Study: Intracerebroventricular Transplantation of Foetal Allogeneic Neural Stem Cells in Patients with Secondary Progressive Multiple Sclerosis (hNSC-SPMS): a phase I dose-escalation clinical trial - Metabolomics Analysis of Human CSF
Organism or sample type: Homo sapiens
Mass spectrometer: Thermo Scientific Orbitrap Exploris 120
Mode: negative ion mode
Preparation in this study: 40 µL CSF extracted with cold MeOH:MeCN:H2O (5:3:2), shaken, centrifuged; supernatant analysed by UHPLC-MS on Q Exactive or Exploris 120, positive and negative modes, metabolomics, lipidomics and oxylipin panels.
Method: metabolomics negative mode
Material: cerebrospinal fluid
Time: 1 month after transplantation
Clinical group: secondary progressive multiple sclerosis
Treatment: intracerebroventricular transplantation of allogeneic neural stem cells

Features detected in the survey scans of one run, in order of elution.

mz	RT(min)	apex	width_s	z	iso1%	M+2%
155.0714	1.87	9.1e4	11	-	-	-
343.1397	1.87	9.1e4	2	-	-	-
223.1008	1.87	8.8e4	4	-	-	-
377.0760	1.87	8.4e4	4	-	-	-
241.1081	1.87	8.4e4	4	-	-	-
99.0452	1.87	7.2e4	6	-	-	-
447.1343	1.87	1.5e6	1	1	22	-
267.0726	1.87	2.6e5	5	-	-	-
377.0217	1.87	1.8e5	5	-	-	-
321.0807	1.87	1.7e5	5	-	-	-
281.0882	1.87	1.2e5	6	-	-	-
143.0714	1.87	1.1e5	16	-	-	-
94.9251	1.87	6.6e4	7	-	-	-
286.0826	1.88	6.5e5	6	1	20	-
443.1415	1.88	5.0e5	5	1	20	16
149.0096	1.88	2.6e5	2	-	-	-
201.1496	1.88	2.5e5	4	-	-	-
121.0295	1.88	2.2e5	7	-	-	-
355.0184	1.88	8.0e4	6	-	-	-
381.0475	1.88	7.7e4	3	-	-	-
317.1607	1.88	7.5e4	6	-	-	-
153.0557	1.88	6.6e4	4	-	-	-
342.0005	1.88	6.5e4	6	-	-	-
117.9287	1.88	7.6e5	5	1	8	-
114.9341	1.88	3.8e5	11	-	-	-
507.1215	1.88	2.1e5	18	1	35	27
91.0220	1.88	1.5e5	2	-	-	-
222.0667	1.88	1.0e5	4	-	-	-
269.1395	1.88	9.0e4	2	-	-	-
197.0819	1.88	6.3e4	7	-	-	-
221.0671	1.89	8.0e5	5	1	12	-
225.0076	1.89	5.7e5	2	-	-	-
118.9269	1.89	2.1e5	9	-	-	-
482.2610	1.89	1.9e5	1	-	-	-
324.1793	1.89	1.6e5	1	-	-	-
327.1636	1.89	9.3e4	2	-	-	-
283.1551	1.89	9.3e4	2	-	-	-
342.1014	1.89	8.6e4	1	-	-	-
278.1528	1.89	6.6e4	1	-	-	-
271.1552	1.89	6.5e4	8	-	-	-
356.0164	1.89	6.4e4	5	-	-	-
307.1039	1.89	1.4e6	1	1	10	-
321.1196	1.89	1.2e6	1	1	8	-
129.0921	1.89	6.3e5	1	-	-	-
297.0751	1.89	4.3e5	1	-	-	-
262.0979	1.89	2.2e5	1	-	-	-
310.1636	1.89	2.1e5	2	-	-	-
237.1167	1.89	1.1e5	1	-	-	-
141.0921	1.89	1.0e5	1	-	-	-
308.1032	1.89	7.8e4	1	-	-	-
403.2339	1.89	7.7e4	1	-	-	-
264.1581	1.89	7.5e4	1	-	-	-
301.1024	1.90	1.5e5	6	-	-	-
233.0462	1.90	8.1e4	2	-	-	-
119.9470	1.90	7.9e4	12	-	-	-
146.0248	1.90	1.1e6	1	1	10	-
320.1902	1.90	2.3e5	1	-	-	-
156.9909	1.90	1.2e5	14	-	-	-
253.1445	1.91	3.1e5	1	1	18	-
91.0220	1.91	1.8e5	2	-	-	-
587.3074	1.91	1.6e5	1	-	-	-
297.0653	1.91	1.0e5	7	-	-	-
209.1547	1.91	8.8e4	1	-	-	-
387.2025	1.91	8.5e4	2	-	-	-
295.1372	1.91	8.1e4	2	-	-	-
151.0401	1.91	1.4e6	1	1	10	-
207.1058	1.91	1.3e6	6	-	-	-
276.0538	1.91	5.8e5	5	-	-	-
339.0028	1.91	5.8e5	5	1	25	-
419.1514	1.91	4.6e5	13	-	-	-
302.0733	1.91	3.4e5	6	-	-	-
194.9058	1.91	3.3e5	5	-	-	-
199.1340	1.91	3.2e5	5	-	-	-
254.9977	1.91	2.6e5	1	-	-	-
278.0506	1.91	1.9e5	5	-	-	-
421.1483	1.91	1.8e5	10	-	-	-
256.9948	1.91	1.6e5	1	-	-	-
329.1094	1.91	1.3e5	4	-	-	-
279.0481	1.91	1.3e5	5	-	-	-
136.0166	1.91	1.2e5	1	-	-	-
470.2611	1.91	9.9e4	2	-	-	-
335.0212	1.91	8.8e4	6	-	-	-
82.9542	1.91	8.7e4	9	-	-	-
253.0933	1.92	2.1e5	9	-	-	-
136.8631	1.92	1.2e5	2	-	-	-
92.9280	1.92	9.6e4	8	-	-	-
267.1239	1.92	8.1e4	4	-	-	-
182.9886	1.92	4.1e5	2	-	-	-
243.1602	1.92	3.3e5	2	-	-	-
135.0452	1.92	3.2e5	4	-	-	-
283.1373	1.92	1.3e5	1	-	-	-
341.1794	1.92	6.8e4	4	-	-	-
112.9856	1.92	1.1e6	9	-	-	-
301.0057	1.92	7.1e5	1	-	-	-
301.0601	1.92	4.5e5	1	-	-	-
288.0436	1.92	3.9e5	2	-	-	-
278.0150	1.92	3.3e5	2	-	-	-
375.0244	1.92	1.3e5	2	-	-	-
302.0051	1.92	1.2e5	3	-	-	-
317.0371	1.92	1.1e5	2	-	-	-
280.0120	1.92	1.1e5	2	-	-	-
282.9947	1.92	9.7e4	2	-	-	-
195.1026	1.92	8.6e4	2	-	-	-
429.0118	1.92	7.6e4	1	-	-	-
122.0248	1.92	7.0e4	9	-	-	-
359.0655	1.93	5.1e5	8	-	-	-
403.3064	1.93	1.8e5	3	-	-	-
235.1192	1.93	1.8e5	1	-	-	-
129.0557	1.93	1.6e5	16	-	-	-
167.0201	1.93	1.2e5	3	-	-	-
150.0092	1.93	1.4e6	1	-	-	-
212.0459	1.93	8.9e5	1	-	-	-
353.0136	1.93	4.4e5	2	1	31	51
91.0221	1.93	4.1e5	2	-	-	-
309.1380	1.93	3.9e5	1	-	-	-
169.0345	1.93	2.5e5	1	-	-	-
74.9908	1.93	1.8e5	1	-	-	-
375.2755	1.93	1.4e5	3	-	-	-
300.0300	1.93	1.2e5	2	-	-	-
358.9930	1.93	1.2e5	2	-	-	-
227.2017	1.93	1.1e5	12	-	-	-
238.0980	1.93	1.1e5	9	-	-	-
74.9900	1.93	9.2e4	2	-	-	-
315.1450	1.93	8.4e4	4	-	-	-
159.9392	1.93	8.3e4	15	-	-	-
314.0826	1.93	8.0e4	3	-	-	-
128.0046	1.93	7.8e4	5	-	-	-
141.0922	1.93	7.6e4	2	-	-	-
68.9958	1.93	6.4e4	5	-	-	-
262.0980	1.94	5.8e5	1	-	-	-
120.0316	1.94	2.8e5	23	-	-	-
521.1371	1.94	2.4e5	14	-	-	-
177.0407	1.94	1.5e5	1	-	-	-
313.1145	1.94	1.5e5	10	-	-	-
273.0751	1.94	1.0e5	4	-	-	-
160.0378	1.94	9.6e4	78	-	-	-
237.0620	1.94	3.7e5	1	-	-	-
329.1971	1.94	2.8e5	2	1	20	-
169.0870	1.94	1.7e5	2	-	-	-
193.0870	1.94	1.6e5	2	-	-	-
309.1531	1.94	1.6e5	2	-	-	-
124.0404	1.94	8.9e4	18	-	-	-
251.1289	1.94	7.5e4	3	-	-	-
300.0257	1.95	9.0e5	2	-	-	-
305.0315	1.95	7.4e5	1	-	-	-
291.0158	1.95	6.9e5	2	-	-	-
226.0071	1.95	6.4e5	2	-	-	-
301.0232	1.95	5.3e5	2	-	-	-
447.0639	1.95	4.8e5	2	-	-	-
227.0413	1.95	4.5e5	1	-	-	-
144.0455	1.95	4.1e5	2	1	10	-
181.0358	1.95	4.0e5	1	-	-	-
227.0219	1.95	2.4e5	2	-	-	-
375.1660	1.95	1.7e5	1	-	-	-
169.8336	1.95	1.6e5	8	-	-	-
302.0227	1.95	1.2e5	2	-	-	-
357.0137	1.95	9.2e4	6	-	-	-
181.0870	1.95	8.9e4	7	-	-	-
641.0906	1.95	6.6e4	12	-	-	-
136.8631	1.95	2.1e5	2	-	-	-
138.0197	1.95	1.8e5	2	-	-	-
295.0860	1.95	1.6e5	9	-	-	-
171.1390	1.95	1.2e5	4	-	-	-
128.0353	1.95	7.8e4	6	-	-	-
818.5535	1.95	7.4e4	7	-	-	-
171.8320	1.95	7.2e4	1	-	-	-
94.9806	1.95	6.2e4	4	-	-	-
237.0984	1.96	1.0e6	10	-	-	-
601.3231	1.96	3.9e5	1	1	29	-
168.0302	1.96	3.1e5	1	-	-	-
271.1550	1.96	1.7e5	2	-	-	-
870.5478	1.96	8.0e4	7	-	-	-
329.1607	1.96	6.4e4	2	-	-	-
143.1078	1.96	8.7e5	1	-	-	-
182.9886	1.96	1.5e5	1	-	-	-
401.2180	1.96	9.5e4	2	-	-	-
359.1872	1.96	8.6e4	1	-	-	-
341.2697	1.96	7.1e4	7	-	-	-
161.1004	1.96	7.1e5	9	1	10	-
323.1686	1.96	1.4e5	2	-	-	-
301.0601	1.97	8.0e5	1	-	-	-
226.9869	1.97	3.0e5	1	-	-	-
235.0648	1.97	2.0e5	1	-	-	-
407.2074	1.97	1.7e5	2	-	-	-
256.1918	1.97	1.2e5	1	-	-	-
207.1058	1.97	1.4e6	3	-	-	-
379.1561	1.97	2.0e5	2	-	-	-
167.8367	1.97	1.5e5	10	-	-	-
329.1760	1.97	1.3e5	2	-	-	-
369.1274	1.97	1.2e5	1	-	-	-
325.1658	1.97	1.2e5	2	-	-	-
212.1292	1.97	1.1e5	1	-	-	-
279.1636	1.98	1.2e6	1	1	14	-
299.0265	1.98	8.5e5	1	-	-	-
461.1161	1.98	5.2e5	19	-	-	-
329.2334	1.98	1.4e5	3	-	-	-
313.0421	1.98	1.2e5	1	-	-	-
283.1039	1.98	4.9e5	10	-	-	-
208.1055	1.98	1.2e5	9	-	-	-
522.1378	1.98	1.0e5	12	-	-	-
